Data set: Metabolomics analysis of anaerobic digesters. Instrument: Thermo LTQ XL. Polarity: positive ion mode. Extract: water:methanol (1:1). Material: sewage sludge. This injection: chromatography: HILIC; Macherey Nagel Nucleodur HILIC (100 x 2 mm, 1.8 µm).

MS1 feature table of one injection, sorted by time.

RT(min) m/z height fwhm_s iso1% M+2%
5.19 207.043 8.5e3 5 - -
5.19 356.156 7.9e3 26 - -
5.22 161.092 2.9e4 29 - -
5.24 126.066 6.7e4 52 - -
5.25 60.044 3.2e5 5 - -
5.25 288.117 8.4e3 7 - -
5.27 164.110 2.7e5 13 4 -
5.27 59.060 2.2e5 7 - -
5.27 69.044 2.2e5 7 3 -
5.27 307.044 5.0e4 60 13 -
5.27 175.107 1.9e4 22 - -
5.27 438.379 1.7e4 19 - -
5.28 73.039 1.1e4 13 - -
5.30 64.015 3.7e5 4 - -
5.31 105.042 1.1e4 34 - -
5.31 168.068 1.0e4 14 - -
5.33 59.060 2.2e5 4 2 -
5.33 69.044 2.1e5 5 - -
5.35 60.044 3.4e5 6 - -
5.35 370.295 3.7e4 73 - -
5.35 143.081 1.8e4 46 - -
5.35 306.263 1.6e4 24 - -
5.36 111.066 3.7e4 39 - -
5.36 286.108 1.9e4 8 - -
5.36 284.099 1.5e4 33 - -
5.36 64.017 1.2e4 8 - -
5.36 526.430 1.2e4 20 - -
5.36 88.076 1.0e4 8 - -
5.36 81.044 9.9e3 14 - -
5.38 414.321 2.2e4 96 - -
5.38 181.028 1.4e4 6 - -
5.38 266.088 1.2e4 20 - -
5.38 512.415 1.0e4 22 - -
5.39 60.044 3.4e5 4 - -
5.39 113.071 1.7e4 15 - -
5.39 288.117 1.3e4 24 - -
5.41 69.044 2.3e5 6 3 -
5.41 394.352 1.1e4 16 - -
5.42 59.060 2.6e5 8 - -
5.42 113.070 2.2e4 37 - -
5.42 268.096 2.1e4 6 - -
5.44 60.044 3.5e5 9 - -
5.44 163.017 1.7e4 89 - -
5.44 112.050 1.1e4 9 - -
5.44 289.112 8.4e3 7 - -
5.44 122.096 8.1e3 6 - -
5.44 290.269 8.0e3 10 - -
5.45 99.055 1.0e4 27 - -
5.47 164.110 3.4e5 12 - -
5.47 89.079 8.8e3 16 - -
5.48 271.076 8.1e3 14 - -
5.50 286.107 2.1e4 6 - -
5.50 79.991 1.1e4 12 - -
5.51 59.060 2.8e5 4 - -
5.51 69.044 2.6e5 7 - -
5.51 177.032 5.8e4 48 - -
5.51 326.067 8.1e3 12 - -
5.55 368.028 2.0e4 63 - -
5.55 380.191 9.8e3 6 - -
5.56 166.097 1.1e4 27 - -
5.56 570.457 1.1e4 23 - -
5.56 269.106 9.9e3 11 - -
5.58 251.069 1.8e4 65 - -
5.58 126.066 1.3e4 6 - -
5.58 112.050 9.7e3 26 - -
5.59 60.044 3.4e5 6 - -
5.59 286.107 2.6e4 26 - -
5.64 69.044 2.6e5 5 - -
5.64 389.257 1.1e4 28 - -
5.65 83.060 4.0e4 48 - -
5.65 251.077 2.0e4 46 - -
5.65 325.072 9.7e3 13 - -
5.67 269.080 9.3e4 58 - -
5.67 162.946 8.1e3 16 - -
5.68 105.042 1.8e4 36 - -
5.68 307.036 1.6e4 35 - -
5.68 468.389 8.5e3 26 - -
5.70 69.044 2.4e5 5 - -
5.70 388.254 7.5e4 33 - -
5.70 268.097 2.3e4 6 - -
5.70 409.183 1.4e4 21 38 -
5.70 112.050 1.2e4 5 - -
5.70 131.081 8.9e3 40 - -
5.71 205.118 2.7e4 16 - -
5.71 286.105 2.3e4 16 - -
5.71 270.083 9.2e3 30 - -
5.71 187.144 8.5e3 32 - -
5.73 325.072 1.6e4 15 - -
5.73 344.228 9.5e3 23 - -
5.73 274.279 7.9e3 12 - -
5.74 326.068 1.0e4 19 - -
5.76 60.044 3.5e5 16 - -
5.76 129.065 1.6e4 51 - -
5.76 120.966 1.2e4 15 - -
5.76 289.113 1.0e4 22 - -
5.76 89.079 9.9e3 28 - -
5.76 228.196 8.8e3 83 - -
5.77 268.098 1.8e4 8 - -
5.79 80.993 1.3e4 16 - -
5.80 104.992 1.5e4 7 - -
5.80 165.109 1.5e4 14 - -
5.80 112.896 1.1e4 7 - -
5.80 73.039 1.0e4 30 - -
5.82 137.045 3.1e5 8 - -
5.82 206.024 9.2e3 57 - -
5.82 70.048 8.5e3 17 - -
5.84 286.120 2.3e4 23 - -
5.85 258.243 1.4e4 38 - -
5.85 65.019 1.2e4 12 - -
5.85 453.333 8.0e3 4 - -
5.87 166.072 1.6e4 29 - -
5.87 64.016 1.0e4 5 - -
5.87 240.065 8.0e3 28 - -
5.88 59.060 2.8e5 7 - -
5.88 112.050 1.6e5 5 - -
5.88 145.097 2.5e4 22 - -
5.88 286.099 8.9e3 31 - -
5.90 114.091 1.5e4 5 - -
5.91 105.042 2.6e4 15 - -
5.91 166.974 2.0e4 32 - -
5.91 127.086 1.5e4 16 - -
5.91 406.202 1.1e4 39 - -
5.93 326.068 1.8e4 20 - -
5.93 96.921 1.3e4 5 - -
5.93 200.902 1.2e4 8 - -
5.94 60.044 3.6e5 8 - -
5.94 69.044 2.9e5 10 - -
5.94 144.982 1.3e5 46 - -
5.94 74.096 7.7e4 105 - -
5.94 101.071 5.6e4 39 - -
5.94 182.948 3.1e4 27 - -
5.94 302.305 2.9e4 66 - -
5.94 364.091 1.4e4 30 - -
5.94 113.046 1.0e4 35 - -
5.94 223.038 8.2e3 33 - -
5.94 284.222 7.9e3 31 - -
5.96 146.980 5.1e4 54 - -
5.96 184.928 8.5e3 12 - -
5.97 60.044 2.9e5 4 - -
5.97 372.347 1.8e4 32 - -
5.97 358.368 8.9e3 26 - -
5.97 129.066 8.5e3 7 - -
5.97 81.044 8.2e3 37 - -
5.97 371.335 8.1e3 6 - -
5.99 288.110 1.1e5 50 - -
5.99 140.001 2.0e4 10 - -
5.99 404.249 1.8e4 28 - -
5.99 112.052 1.4e4 10 - -
5.99 389.062 9.1e3 18 - -
6.03 114.091 2.4e4 72 - -
6.03 386.238 2.2e4 41 - -
6.03 370.332 1.8e4 46 - -
6.03 441.343 1.5e4 14 - -
6.03 289.113 1.3e4 17 - -
6.03 286.128 1.0e4 15 - -
6.03 326.065 9.9e3 7 - -
6.05 515.243 4.2e4 8 40 -
6.05 105.042 2.2e4 7 - -
6.05 571.219 1.4e4 29 - -
6.05 120.966 1.4e4 10 - -
6.05 124.087 1.3e4 8 - -
6.05 198.923 1.1e4 39 - -
6.05 458.350 8.0e3 8 - -
6.06 152.056 1.6e5 5 - -
6.06 104.992 5.3e4 4 - -
6.06 113.071 4.1e4 27 - -
6.06 325.072 1.5e4 23 - -
6.06 152.959 1.4e4 8 - -
6.06 330.337 1.3e4 20 - -
6.06 168.933 9.9e3 4 - -
6.06 193.143 8.1e3 15 - -
6.09 60.044 2.7e5 8 - -
6.09 69.044 2.2e5 19 - -
6.09 165.109 2.1e4 18 - -
6.09 288.118 1.4e4 5 - -
6.09 99.055 1.3e4 12 - -
6.09 65.019 9.8e3 20 - -
6.09 502.373 8.8e3 15 - -
6.12 152.056 3.0e5 4 - -
6.12 513.203 2.8e4 26 - -
6.12 268.097 2.3e4 5 - -
6.12 553.209 2.1e4 21 - -
6.12 276.281 1.5e4 12 - -
6.12 342.212 1.3e4 22 - -
6.12 114.892 8.0e3 27 - -
6.18 83.060 2.7e4 10 - -
6.18 325.073 1.3e4 10 - -
6.20 124.086 2.2e4 52 - -
6.20 112.895 2.1e4 40 - -
6.20 164.106 9.9e3 10 - -
6.20 242.080 7.8e3 9 - -
6.21 229.101 5.2e4 27 - -
6.21 286.122 1.9e4 18 - -
6.21 164.112 1.8e4 5 - -
6.21 286.107 1.6e4 11 - -
6.21 290.086 1.5e4 6 - -
6.21 315.084 1.2e4 7 - -
6.21 378.321 1.2e4 21 - -
6.21 164.106 1.1e4 8 - -
6.21 328.321 1.0e4 54 - -
6.21 228.103 8.8e3 15 - -
6.23 274.281 2.3e4 10 - -
6.23 274.265 1.8e4 6 - -
6.23 113.047 8.2e3 10 - -
6.24 113.071 3.6e4 17 - -
6.24 274.267 2.0e4 17 - -
6.24 433.285 1.5e4 8 - -
6.24 326.068 1.1e4 15 - -
6.24 437.235 9.0e3 10 - -
6.26 112.896 1.9e4 24 - -
6.26 514.207 7.9e3 17 - -
6.27 111.066 2.0e4 25 - -
6.27 166.975 1.8e4 13 - -
6.27 138.091 1.2e4 20 - -
6.27 258.181 8.7e3 35 - -
6.27 170.128 8.6e3 10 - -
6.29 250.080 1.8e4 26 - -
6.29 307.063 8.0e3 16 - -
6.30 165.109 3.8e4 16 - -
6.30 453.209 1.8e4 20 - -
6.32 432.280 6.8e4 41 25 -
6.32 136.940 1.8e4 9 - -
6.32 96.922 1.5e4 13 - -
6.33 287.117 7.0e4 12 - -
6.33 430.265 1.9e4 24 - -
6.33 96.921 1.5e4 25 - -
6.33 152.959 8.1e3 8 - -
6.35 325.072 1.3e4 19 - -
6.35 394.352 7.9e3 6 - -
6.36 81.044 8.2e3 21 - -
6.38 339.141 1.0e5 17 12 -
6.38 456.192 8.8e4 19 - -
6.40 114.091 1.2e4 12 - -
6.41 266.054 4.9e4 31 - -
6.41 120.966 1.8e4 7 - -
6.43 104.992 6.0e4 4 - -
6.43 286.151 5.1e4 15 14 -
6.44 254.175 7.9e4 18 15 -
6.44 176.139 9.4e3 20 - -
6.46 498.401 1.1e4 24 - -
6.47 379.147 1.4e4 16 - -
6.47 158.154 1.0e4 27 - -
6.47 491.319 7.9e3 6 - -
6.49 318.300 6.4e4 16 22 -
6.50 341.157 8.4e3 18 - -
6.52 120.966 2.9e4 5 - -
6.52 268.097 1.7e4 8 - -
6.52 469.204 1.3e4 17 - -
6.52 522.596 1.3e4 13 - -
6.52 550.628 9.6e3 10 - -
6.53 448.275 1.9e4 31 - -
6.55 458.347 1.9e4 20 - -
6.56 454.346 3.4e5 17 11 -
6.56 144.982 4.1e4 31 - -
6.56 493.297 3.8e4 14 36 -
6.56 165.109 3.7e4 17 - -
6.56 495.194 2.4e4 24 - -
6.58 471.183 4.5e4 18 27 -
6.58 475.306 2.9e4 14 - -
6.58 453.326 1.5e4 19 - -
6.58 475.348 1.3e4 12 - -
6.59 511.396 1.9e5 19 - -
6.59 475.338 4.5e4 13 - -
6.59 478.334 1.6e4 12 - -
6.59 288.117 9.2e3 35 - -
6.64 477.309 2.1e4 16 - -
6.64 120.966 1.1e4 6 - -
6.64 495.219 8.6e3 14 - -
6.64 453.319 8.4e3 13 - -
6.64 475.025 7.9e3 14 - -
6.65 268.104 3.2e5 35 9 -
6.65 475.310 3.5e4 21 - -
6.65 290.086 3.0e4 13 - -
6.65 475.294 1.7e4 13 47 -
6.65 475.359 1.5e4 11 - -
6.65 114.066 8.2e3 6 - -
6.67 306.060 9.6e4 27 11 -
6.67 190.012 2.0e4 11 - -
6.67 435.327 1.3e4 15 - -
6.68 476.306 1.0e5 16 - -
6.68 512.399 4.6e4 16 - -
6.68 497.235 2.8e4 17 - -
6.68 363.141 2.3e4 24 - -
6.68 326.378 2.2e4 8 - -
6.68 481.261 1.6e4 11 - -
6.68 459.351 1.6e4 25 - -
6.68 164.106 1.4e4 16 - -
6.70 112.050 3.5e5 6 - -
6.70 286.107 8.8e3 12 - -
6.70 81.044 8.4e3 8 - -
6.71 365.178 1.6e4 27 - -
6.71 302.269 1.2e4 9 - -
6.73 381.152 2.5e4 18 - -
6.73 326.157 1.0e4 9 - -
6.73 319.304 9.5e3 6 - -
6.74 282.048 1.6e4 13 - -
6.74 140.001 1.3e4 10 - -
6.74 487.177 1.3e4 6 - -
6.74 136.940 1.1e4 22 - -
6.74 525.287 9.2e3 10 - -
6.74 438.378 8.8e3 16 - -
6.74 344.228 8.2e3 10 - -
6.76 60.044 3.4e5 8 - -
6.76 406.202 2.0e5 20 21 4
6.76 244.093 1.2e5 16 11 -
6.76 342.212 5.4e4 24 - -
6.76 165.109 4.8e4 13 - -
6.76 286.310 8.3e3 11 - -
6.76 105.042 8.3e3 9 - -
6.77 356.352 1.6e4 31 - -
6.79 111.066 2.5e4 9 - -
6.79 146.093 9.3e3 10 - -
6.82 360.223 3.0e4 24 - -
6.82 474.290 1.8e4 33 - -
6.82 274.339 1.5e4 5 - -
6.82 332.331 7.8e3 4 - -
6.83 274.265 7.4e4 11 - -
6.83 274.209 2.7e4 12 - -
6.83 274.236 1.8e4 21 - -
6.83 325.073 1.1e4 18 - -
6.85 274.262 6.1e4 13 - -
6.85 304.300 2.0e4 8 - -
6.85 358.342 2.0e4 10 - -
6.85 334.295 8.3e3 11 - -
6.86 300.289 6.9e4 9 16 -
6.86 164.106 2.2e4 24 - -
6.86 276.277 2.0e4 5 - -
6.86 513.230 1.2e4 22 - -
6.86 223.074 1.0e4 19 - -
6.88 286.273 1.6e4 15 - -
6.88 274.231 9.2e3 12 - -
6.89 101.071 1.7e5 18 - -
6.89 274.290 4.0e4 13 - -
6.89 358.368 2.9e4 25 - -
6.89 274.296 2.8e4 17 - -
6.89 274.250 2.6e4 12 - -
6.89 643.468 2.2e4 11 - -
6.89 672.992 1.5e4 8 - -
6.91 60.044 2.8e5 5 - -
6.91 274.279 1.3e5 17 - -
6.91 274.238 2.7e4 7 - -
6.91 274.302 2.5e4 12 - -
6.91 268.096 1.8e4 13 - -
6.91 502.372 9.6e3 14 - -
6.91 212.118 9.0e3 21 - -
6.92 272.258 1.1e5 9 18 46
6.92 330.311 2.7e4 9 - -
6.92 614.447 2.4e4 12 74 -
6.92 112.888 1.3e4 13 - -
6.92 285.102 1.2e4 21 - -
6.92 275.331 8.1e3 8 - -
6.93 556.405 2.9e4 12 80 -
6.93 672.488 2.4e4 11 - -
6.93 643.971 1.9e4 4 - -
6.93 518.316 1.6e4 20 - -
6.93 701.510 1.4e4 9 - -
6.93 286.105 1.4e4 22 - -
6.93 525.287 1.1e4 15 - -
6.93 113.153 8.0e3 6 - -
6.95 585.927 1.9e4 11 - -
6.95 320.307 1.1e4 13 - -
6.95 256.258 9.7e3 8 - -
6.95 171.143 8.1e3 13 - -
6.96 258.242 1.1e5 8 14 -
6.96 368.425 1.0e5 6 21 -
6.98 527.383 3.5e4 11 57 -
6.98 541.261 2.8e4 10 - -
6.98 274.240 2.2e4 16 - -
6.98 274.307 1.3e4 16 - -
6.99 242.284 2.6e5 18 15 -
6.99 274.283 9.7e4 5 - -
6.99 520.331 7.8e4 23 29 -
6.99 274.303 1.5e4 8 - -
6.99 316.296 8.8e3 7 - -
6.99 105.042 8.1e3 27 - -
7.01 585.425 3.7e4 10 - -
7.01 276.277 2.7e4 6 - -
7.01 498.363 2.6e4 7 52 -
7.01 313.154 1.4e4 10 - -
7.02 284.098 1.4e5 16 8 -
7.02 322.055 3.3e4 14 - -
7.02 275.272 2.9e4 6 - -
7.02 536.326 1.8e4 25 - -
7.02 81.987 1.2e4 21 - -
7.04 165.109 5.4e4 5 - -
7.04 607.439 1.9e4 13 - -
7.04 578.418 1.7e4 11 76 -
7.05 60.044 3.1e5 7 - -
7.05 247.245 1.6e4 10 - -
7.05 260.258 1.2e4 15 - -
7.05 329.324 9.3e3 4 - -
7.08 246.242 1.4e5 13 10 -
7.08 112.895 1.2e4 24 - -
7.08 225.135 7.9e3 10 - -
7.10 390.357 3.2e4 14 27 -
7.10 328.321 2.7e4 22 - -
7.10 111.066 2.1e4 9 - -
7.10 520.376 2.0e4 7 - -
7.10 176.139 1.7e4 26 - -
7.10 288.117 1.0e4 18 - -
